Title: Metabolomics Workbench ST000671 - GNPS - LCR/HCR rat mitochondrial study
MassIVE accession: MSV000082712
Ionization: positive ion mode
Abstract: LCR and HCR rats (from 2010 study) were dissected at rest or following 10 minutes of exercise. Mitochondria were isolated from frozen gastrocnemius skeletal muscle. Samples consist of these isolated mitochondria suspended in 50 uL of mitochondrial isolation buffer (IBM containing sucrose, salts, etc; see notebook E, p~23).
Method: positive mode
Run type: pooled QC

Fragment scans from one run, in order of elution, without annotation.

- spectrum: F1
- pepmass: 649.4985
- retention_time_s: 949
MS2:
88.1132=8
562.3967=100
649.4977=18

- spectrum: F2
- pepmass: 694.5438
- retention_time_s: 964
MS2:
579.5322=100
694.5371=31

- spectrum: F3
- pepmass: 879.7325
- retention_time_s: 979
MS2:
879.5322=21
879.5908=5
879.6766=2
879.7399=100
879.8252=27

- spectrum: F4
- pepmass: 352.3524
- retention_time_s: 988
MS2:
88.1138=38
232.9182=92
274.9381=100
291.9729=69

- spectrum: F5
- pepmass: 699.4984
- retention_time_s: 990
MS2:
309.1385=3
579.5395=21
601.5143=26
639.1538=1
699.4933=100

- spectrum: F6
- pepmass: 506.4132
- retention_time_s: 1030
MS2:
88.1118=26
100.1161=5
116.1442=80
506.4195=100

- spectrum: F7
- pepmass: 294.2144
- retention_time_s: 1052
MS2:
113.9500=24
131.9618=4
174.0089=100
221.1217=22
234.0600=28
277.1657=6
